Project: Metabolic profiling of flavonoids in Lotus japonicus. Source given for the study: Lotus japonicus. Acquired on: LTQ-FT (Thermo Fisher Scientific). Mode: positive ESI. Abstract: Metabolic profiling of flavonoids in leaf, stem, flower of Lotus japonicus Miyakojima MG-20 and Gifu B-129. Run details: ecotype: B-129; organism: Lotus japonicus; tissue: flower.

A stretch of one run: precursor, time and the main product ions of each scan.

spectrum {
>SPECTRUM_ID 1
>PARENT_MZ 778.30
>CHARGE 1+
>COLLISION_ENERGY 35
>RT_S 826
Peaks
229.09:10  254.99:23  264.30:11  264.98:16  286.94:10
306.43:14  307.05:31  322.67:11  364.80:99  365.96:13
402.57:9  437.91:10  460.78:11  609.96:12  628.02:100
629.07:22  646.24:10  760.00:44
}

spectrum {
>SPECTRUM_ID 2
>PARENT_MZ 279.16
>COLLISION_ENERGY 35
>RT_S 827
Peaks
130.11:4  132.09:41  148.07:100  237.04:7  261.14:4
}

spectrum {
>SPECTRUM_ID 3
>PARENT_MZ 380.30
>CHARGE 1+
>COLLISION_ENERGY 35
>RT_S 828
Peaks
173.06:5  249.06:100  311.02:8  311.98:20
}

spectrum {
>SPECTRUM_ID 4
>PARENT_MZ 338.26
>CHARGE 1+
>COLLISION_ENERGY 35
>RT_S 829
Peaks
132.07:85  133.19:6  151.11:5  207.09:100  208.16:6
}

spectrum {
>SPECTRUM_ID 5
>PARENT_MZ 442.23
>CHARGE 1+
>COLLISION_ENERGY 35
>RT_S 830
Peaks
131.02:10  132.08:38  148.97:100  310.72:52  312.07:5
325.12:18
}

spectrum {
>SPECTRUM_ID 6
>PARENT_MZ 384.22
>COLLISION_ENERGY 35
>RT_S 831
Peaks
132.10:100  133.15:7  250.04:6  251.05:9  315.01:6
}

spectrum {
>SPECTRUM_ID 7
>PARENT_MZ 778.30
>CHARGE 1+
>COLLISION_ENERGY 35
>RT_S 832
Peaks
229.12:11  255.18:44  264.98:25  269.28:16  270.81:16
286.97:17  306.89:49  314.94:14  322.64:21  347.00:10
364.76:100  365.91:14  496.37:10  610.11:20  627.98:98
629.11:17  760.05:45  760.90:18
}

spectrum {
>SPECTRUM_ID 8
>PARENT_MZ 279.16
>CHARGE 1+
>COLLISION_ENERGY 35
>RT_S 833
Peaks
132.10:40  148.03:100  204.82:6  237.05:10
}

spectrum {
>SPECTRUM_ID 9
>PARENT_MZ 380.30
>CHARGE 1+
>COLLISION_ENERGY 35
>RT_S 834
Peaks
173.07:5  249.06:100  310.96:9  311.95:23
}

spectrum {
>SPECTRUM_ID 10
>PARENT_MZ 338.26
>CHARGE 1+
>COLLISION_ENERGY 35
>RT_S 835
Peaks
132.10:82  133.00:7  207.04:100  208.10:7
}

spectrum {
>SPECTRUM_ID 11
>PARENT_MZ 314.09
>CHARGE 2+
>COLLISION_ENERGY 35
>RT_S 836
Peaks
130.09:74  131.11:5  240.67:17  249.69:71  250.67:7
273.57:8  276.62:14  282.69:31  305.50:49  306.29:21
369.11:100  370.14:15  371.21:7  498.08:76  499.08:19
500.18:8  538.06:11  552.15:7
}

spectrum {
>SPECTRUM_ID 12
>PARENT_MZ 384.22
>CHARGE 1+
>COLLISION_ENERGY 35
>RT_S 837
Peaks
132.05:100  251.08:4
}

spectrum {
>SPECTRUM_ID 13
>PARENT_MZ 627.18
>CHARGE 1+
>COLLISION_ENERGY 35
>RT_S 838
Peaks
369.14:84  370.27:12  498.07:100  499.19:18  609.13:19
610.28:5
}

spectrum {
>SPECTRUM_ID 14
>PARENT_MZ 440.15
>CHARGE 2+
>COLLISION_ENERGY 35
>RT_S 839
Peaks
314.17:100
}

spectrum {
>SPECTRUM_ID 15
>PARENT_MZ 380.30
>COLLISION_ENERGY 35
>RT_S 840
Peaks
173.07:5  249.01:100  249.98:6  309.97:9  310.94:39
311.91:78  313.02:10
}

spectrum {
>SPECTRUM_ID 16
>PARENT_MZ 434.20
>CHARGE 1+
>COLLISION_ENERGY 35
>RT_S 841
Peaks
136.08:6  165.08:16  182.10:100  183.16:6
}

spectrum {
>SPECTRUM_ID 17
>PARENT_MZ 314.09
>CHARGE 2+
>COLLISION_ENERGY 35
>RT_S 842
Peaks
130.06:86  131.13:5  240.63:19  249.70:79  250.69:5
276.65:14  277.79:7  282.69:30  305.43:63  306.30:23
369.08:100  370.10:15  371.18:10  409.07:6  498.10:77
499.12:15  500.18:13  552.28:8
}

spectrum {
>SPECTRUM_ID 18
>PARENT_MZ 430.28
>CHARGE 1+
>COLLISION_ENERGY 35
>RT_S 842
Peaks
165.09:9  173.18:7  182.12:58  249.05:100
}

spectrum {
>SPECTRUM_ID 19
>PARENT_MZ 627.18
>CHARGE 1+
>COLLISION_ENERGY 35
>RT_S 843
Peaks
369.11:78  370.07:12  480.11:5  498.07:100  499.09:17
609.12:20
}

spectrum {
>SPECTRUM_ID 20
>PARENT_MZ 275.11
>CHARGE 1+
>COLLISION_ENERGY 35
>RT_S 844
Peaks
125.50:22  143.19:21  162.93:22  185.12:75  193.09:30
227.54:28  229.10:15  232.53:33  233.17:59  234.18:13
238.15:15  245.97:35  253.39:30  256.44:77  257.15:100
258.13:65  264.70:80  266.72:28
}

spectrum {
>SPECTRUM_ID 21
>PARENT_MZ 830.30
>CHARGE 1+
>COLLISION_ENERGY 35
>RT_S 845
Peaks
255.07:25  285.01:18  306.87:27  314.69:14  323.00:9
324.96:63  326.80:14  343.01:10  364.85:51  365.94:10
441.05:10  457.01:26  458.77:9  516.72:10  660.06:10
678.01:100  678.97:14  810.09:12
}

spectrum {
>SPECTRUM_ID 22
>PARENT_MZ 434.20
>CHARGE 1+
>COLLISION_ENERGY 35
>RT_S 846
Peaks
136.10:6  165.05:15  182.04:100
}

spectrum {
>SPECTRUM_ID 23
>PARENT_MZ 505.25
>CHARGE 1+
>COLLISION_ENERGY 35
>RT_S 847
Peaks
163.01:5  253.00:100  324.85:12  342.79:7  414.05:5
414.74:28
}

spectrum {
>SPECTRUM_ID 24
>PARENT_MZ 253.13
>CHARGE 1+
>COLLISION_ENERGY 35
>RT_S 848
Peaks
85.00:5  90.89:5  127.06:9  144.94:30  162.88:100
169.09:6  198.96:18  207.04:43  208.02:6  216.96:21
}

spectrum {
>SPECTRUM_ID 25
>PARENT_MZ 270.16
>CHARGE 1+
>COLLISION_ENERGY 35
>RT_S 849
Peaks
252.95:100
}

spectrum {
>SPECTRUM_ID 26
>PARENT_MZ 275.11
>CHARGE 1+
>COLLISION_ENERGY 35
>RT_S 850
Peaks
114.14:29  129.17:39  163.01:23  183.94:54  185.06:55
186.25:22  193.24:21  194.29:24  202.07:37  211.08:39
228.67:70  230.30:26  233.03:45  235.04:35  254.07:36
256.34:62  257.02:100  257.93:75
}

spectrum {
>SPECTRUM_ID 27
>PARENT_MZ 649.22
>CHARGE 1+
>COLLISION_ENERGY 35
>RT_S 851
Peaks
284.91:60  306.89:47  309.00:9  322.89:13  325.00:64
326.81:54  342.78:27  364.83:57  441.13:9  446.51:13
456.97:54  458.85:100  474.65:18  496.76:15  516.01:10
516.74:52  520.17:12  631.08:27
}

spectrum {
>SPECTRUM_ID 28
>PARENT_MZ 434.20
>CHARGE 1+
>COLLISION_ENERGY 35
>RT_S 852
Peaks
136.07:5  165.02:15  182.09:100
}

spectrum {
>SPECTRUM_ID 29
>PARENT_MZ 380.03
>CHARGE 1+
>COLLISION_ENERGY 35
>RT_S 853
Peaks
249.14:6  309.91:23  310.95:42  311.95:100  312.98:9
}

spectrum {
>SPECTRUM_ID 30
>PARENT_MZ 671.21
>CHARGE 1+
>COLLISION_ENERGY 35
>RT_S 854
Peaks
307.10:14  387.10:11  479.11:13  480.32:9  481.16:100
482.15:17  519.13:10  523.10:11  579.13:6  595.19:5
609.17:4  635.12:4
}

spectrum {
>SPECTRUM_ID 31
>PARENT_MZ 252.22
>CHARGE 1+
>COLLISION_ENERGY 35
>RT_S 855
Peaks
144.98:5  162.92:16  175.03:7  190.08:4  207.04:100
208.14:11  235.12:4
}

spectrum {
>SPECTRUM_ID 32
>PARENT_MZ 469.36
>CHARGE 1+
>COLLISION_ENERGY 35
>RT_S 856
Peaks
235.20:5  249.17:4  306.15:5  328.22:8  344.08:23
344.97:5  373.27:46  374.31:67  375.16:100  375.80:11
395.52:5  422.99:18  424.00:5  449.95:33  451.00:37
452.04:21
}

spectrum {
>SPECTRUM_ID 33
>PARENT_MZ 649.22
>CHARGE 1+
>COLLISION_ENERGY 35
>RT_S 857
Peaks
284.84:59  306.86:41  309.10:12  323.00:15  325.01:65
326.73:45  342.89:24  364.78:61  440.91:10  456.94:61
458.76:100  474.93:10  496.76:10  498.86:12  516.25:18
516.87:49  630.41:10  631.15:24
}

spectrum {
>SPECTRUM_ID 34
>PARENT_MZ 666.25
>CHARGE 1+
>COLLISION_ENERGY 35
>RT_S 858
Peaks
284.96:12  306.93:4  325.08:7  326.92:10  342.89:5
364.89:19  457.05:7  458.35:7  459.00:31  474.72:7
496.69:6  516.15:6  516.85:22  631.13:10  647.98:7
648.73:100
}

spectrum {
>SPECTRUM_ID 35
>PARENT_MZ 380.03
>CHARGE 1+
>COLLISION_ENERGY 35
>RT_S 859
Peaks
249.10:5  309.89:25  310.95:44  311.93:100  313.03:13
360.94:6
}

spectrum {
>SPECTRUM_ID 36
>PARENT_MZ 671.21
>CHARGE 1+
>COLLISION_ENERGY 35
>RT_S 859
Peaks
307.16:15  387.19:13  479.20:9  480.51:9  481.17:100
482.15:23  519.21:13  523.15:14  595.19:5  609.27:4
}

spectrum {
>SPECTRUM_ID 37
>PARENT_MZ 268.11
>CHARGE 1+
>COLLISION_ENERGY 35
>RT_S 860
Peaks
136.08:100  137.11:9  250.01:9
}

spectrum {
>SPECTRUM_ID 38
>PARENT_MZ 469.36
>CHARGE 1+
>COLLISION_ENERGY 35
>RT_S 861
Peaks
235.26:21  305.93:5  307.92:10  344.28:13  345.14:11
346.03:7  372.52:15  373.30:61  374.33:58  375.30:27
387.86:7  423.01:20  424.08:9  429.05:7  449.99:74
451.00:46  451.95:100  461.48:5
}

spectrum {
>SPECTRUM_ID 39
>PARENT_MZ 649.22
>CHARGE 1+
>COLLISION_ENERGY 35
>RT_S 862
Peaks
284.95:45  306.95:50  309.11:13  322.87:10  325.08:61
326.93:59  342.86:27  364.31:12  364.93:47  441.05:8
457.04:56  458.84:100  474.84:9  496.73:9  498.68:10
516.22:23  516.87:53  630.93:29
}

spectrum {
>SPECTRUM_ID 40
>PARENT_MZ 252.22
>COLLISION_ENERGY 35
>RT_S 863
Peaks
174.24:4  175.11:5  207.03:100  208.08:12
}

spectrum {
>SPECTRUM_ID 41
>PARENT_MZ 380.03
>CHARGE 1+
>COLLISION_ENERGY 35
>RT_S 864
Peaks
310.00:18  311.00:41  311.97:100  312.96:12  361.09:4
}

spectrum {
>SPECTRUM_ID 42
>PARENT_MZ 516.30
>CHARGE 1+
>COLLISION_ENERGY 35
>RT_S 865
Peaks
268.07:100
}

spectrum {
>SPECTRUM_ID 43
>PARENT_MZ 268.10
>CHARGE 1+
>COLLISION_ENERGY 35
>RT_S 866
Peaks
136.06:100  137.07:8
}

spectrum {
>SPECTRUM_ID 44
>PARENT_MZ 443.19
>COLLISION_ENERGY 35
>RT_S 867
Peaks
268.08:100  423.95:5  425.07:5
}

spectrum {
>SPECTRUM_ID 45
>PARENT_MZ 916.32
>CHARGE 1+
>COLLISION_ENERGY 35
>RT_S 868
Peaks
268.15:100  269.23:6
}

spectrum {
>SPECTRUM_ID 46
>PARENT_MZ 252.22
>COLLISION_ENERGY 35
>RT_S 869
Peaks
175.10:5  207.06:100  208.19:9
}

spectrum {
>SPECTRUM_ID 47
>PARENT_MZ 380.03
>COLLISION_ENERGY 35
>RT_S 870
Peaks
309.96:17  311.12:54  311.97:100  312.97:10
}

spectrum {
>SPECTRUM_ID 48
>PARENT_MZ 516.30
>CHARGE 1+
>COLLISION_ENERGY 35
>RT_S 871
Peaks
268.06:100
}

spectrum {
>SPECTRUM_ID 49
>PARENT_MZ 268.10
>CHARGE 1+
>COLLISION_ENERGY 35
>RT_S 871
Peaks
136.08:100  137.15:6
}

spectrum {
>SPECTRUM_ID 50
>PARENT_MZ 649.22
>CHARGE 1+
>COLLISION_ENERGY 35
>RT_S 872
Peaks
211.17:9  254.97:12  284.86:53  306.81:38  309.11:13
314.68:10  322.92:12  325.11:67  326.83:55  342.91:24
364.87:51  441.11:8  456.95:48  458.77:100  474.94:12
496.75:12  516.78:74  631.05:35
}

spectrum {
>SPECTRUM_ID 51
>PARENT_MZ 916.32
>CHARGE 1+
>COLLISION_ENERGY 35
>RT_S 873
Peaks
268.14:100  711.01:13
}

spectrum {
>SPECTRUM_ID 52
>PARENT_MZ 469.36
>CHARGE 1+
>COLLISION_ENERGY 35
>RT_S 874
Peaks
235.17:11  306.07:5  307.12:6  344.05:18  344.78:12
363.86:17  364.87:5  373.17:67  374.17:100  375.02:42
380.88:5  407.92:9  422.02:9  422.95:36  423.96:8
449.80:11  451.01:11  452.13:5
}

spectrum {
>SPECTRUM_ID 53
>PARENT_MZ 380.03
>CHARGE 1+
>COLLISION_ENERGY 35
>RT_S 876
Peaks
309.94:18  310.94:44  311.94:100  312.91:12
}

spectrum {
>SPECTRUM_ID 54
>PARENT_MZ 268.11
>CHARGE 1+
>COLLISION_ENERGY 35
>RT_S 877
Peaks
136.02:100  137.05:9
}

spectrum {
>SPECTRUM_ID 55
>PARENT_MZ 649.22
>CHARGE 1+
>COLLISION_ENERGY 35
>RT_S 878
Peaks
255.01:15  284.86:76  306.88:45  309.10:14  322.85:13
325.02:75  326.76:63  342.90:33  364.87:59  441.00:11
456.90:63  458.27:12  458.87:100  474.99:18  496.55:22
498.92:21  516.73:86  630.97:46
}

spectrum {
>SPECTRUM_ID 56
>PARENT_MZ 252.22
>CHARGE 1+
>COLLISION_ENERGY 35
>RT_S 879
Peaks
175.14:6  207.05:100  208.06:9  233.06:5  235.23:5
}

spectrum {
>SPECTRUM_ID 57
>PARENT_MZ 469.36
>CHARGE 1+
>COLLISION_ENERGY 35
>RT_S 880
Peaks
235.26:42  306.04:34  307.01:84  308.14:16  344.10:33
368.86:17  373.01:68  374.00:100  374.92:89  388.20:17
407.87:14  408.95:19  410.10:14  423.01:16  423.89:14
447.70:32  451.11:24  452.07:14
}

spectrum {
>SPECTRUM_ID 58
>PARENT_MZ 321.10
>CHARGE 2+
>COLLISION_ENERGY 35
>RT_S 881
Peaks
130.06:59  193.16:6  256.75:100  257.71:9  276.34:7
280.45:8  289.65:29  303.36:6  312.43:50  313.33:13
383.06:76  384.14:18  385.17:7  423.10:7  512.10:54
513.15:13  514.09:8  552.17:11
}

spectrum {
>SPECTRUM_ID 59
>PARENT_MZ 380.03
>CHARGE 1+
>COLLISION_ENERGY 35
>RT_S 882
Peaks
309.94:24  310.94:40  311.93:100  312.98:12
}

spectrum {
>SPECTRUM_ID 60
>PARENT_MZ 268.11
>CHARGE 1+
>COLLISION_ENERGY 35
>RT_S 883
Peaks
136.01:100  137.06:7  208.00:5  232.80:7  249.99:22
250.87:10
}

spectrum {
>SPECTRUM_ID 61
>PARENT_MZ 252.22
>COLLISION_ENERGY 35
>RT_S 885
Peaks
174.16:4  175.10:11  195.15:5  207.06:100  208.07:10
233.09:5
}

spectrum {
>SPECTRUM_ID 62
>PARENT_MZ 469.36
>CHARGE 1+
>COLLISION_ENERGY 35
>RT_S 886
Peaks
235.23:51  305.06:32  306.05:67  307.00:100  308.14:21
321.04:23  344.22:19  367.05:21  372.95:73  374.03:89
374.65:17  377.84:30  407.89:39  408.96:28  447.85:25
449.98:28  451.09:22  452.07:19
}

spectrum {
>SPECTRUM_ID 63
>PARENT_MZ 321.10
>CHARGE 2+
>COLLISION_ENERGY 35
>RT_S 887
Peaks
130.02:65  247.53:7  248.27:5  256.71:100  257.63:9
276.85:5  280.54:5  289.68:27  312.46:37  313.16:12
313.80:8  383.12:83  384.14:10  385.13:8  423.21:7
512.08:61  513.17:12  552.19:16
}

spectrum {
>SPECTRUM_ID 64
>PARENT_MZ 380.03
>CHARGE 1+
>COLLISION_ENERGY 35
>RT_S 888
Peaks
309.96:29  311.00:40  311.97:100  312.93:11
}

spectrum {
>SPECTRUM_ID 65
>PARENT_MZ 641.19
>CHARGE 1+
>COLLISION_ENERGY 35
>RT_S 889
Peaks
383.08:92  384.10:12  494.20:5  512.11:100  513.08:18
623.15:17  624.15:4
}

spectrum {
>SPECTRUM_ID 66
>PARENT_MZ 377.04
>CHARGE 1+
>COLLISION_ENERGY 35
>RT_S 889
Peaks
307.98:100  308.99:14  309.92:92
}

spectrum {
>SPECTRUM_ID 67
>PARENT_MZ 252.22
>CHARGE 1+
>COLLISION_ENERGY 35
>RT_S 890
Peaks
175.05:7  207.05:100  208.19:8  234.13:4
}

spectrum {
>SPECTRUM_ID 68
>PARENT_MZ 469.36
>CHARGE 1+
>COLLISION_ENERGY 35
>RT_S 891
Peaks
235.27:32  306.22:16  307.15:21  321.08:30  321.87:15
343.00:13  344.10:12  367.07:15  372.44:17  373.21:100
374.24:53  421.97:11  422.83:13  423.81:12  432.17:13
450.07:22  451.15:46  452.19:27
}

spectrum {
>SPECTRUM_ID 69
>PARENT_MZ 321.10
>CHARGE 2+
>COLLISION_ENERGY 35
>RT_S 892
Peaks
130.04:59  238.66:7  247.53:4  256.67:100  257.65:9
280.62:10  289.61:25  312.50:55  313.35:12  383.13:75
384.06:9  385.23:9  423.20:12  512.05:54  513.16:11
514.22:6  552.11:15
}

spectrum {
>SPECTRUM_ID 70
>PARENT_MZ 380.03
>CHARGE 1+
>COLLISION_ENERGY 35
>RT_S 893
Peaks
309.91:14  310.92:44  311.96:100  312.98:11
}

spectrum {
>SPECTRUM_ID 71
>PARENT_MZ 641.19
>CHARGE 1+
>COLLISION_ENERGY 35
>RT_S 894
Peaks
383.05:92  384.21:13  494.28:5  512.13:100  513.08:21
623.15:13  624.26:4
}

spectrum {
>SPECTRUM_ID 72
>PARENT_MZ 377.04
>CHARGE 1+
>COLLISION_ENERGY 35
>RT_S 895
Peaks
307.92:100  309.11:23  309.92:87
}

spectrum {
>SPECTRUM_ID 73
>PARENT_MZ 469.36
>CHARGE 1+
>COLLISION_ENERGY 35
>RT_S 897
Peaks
235.15:22  297.17:8  307.01:17  321.21:38  340.10:11
340.96:8  341.84:9  343.01:15  344.16:15  373.02:100
373.89:61  374.73:21  377.97:11  422.89:8  424.14:13
450.15:15  451.05:23  452.15:11
}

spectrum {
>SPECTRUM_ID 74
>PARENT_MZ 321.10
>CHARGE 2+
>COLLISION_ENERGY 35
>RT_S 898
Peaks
130.06:74  231.14:5  247.70:13  256.74:100  257.63:12
276.39:8  280.71:5  289.67:28  312.56:60  313.65:6
383.01:82  384.09:19  385.27:6  423.19:12  512.11:64
513.02:12  513.95:6  552.22:13
}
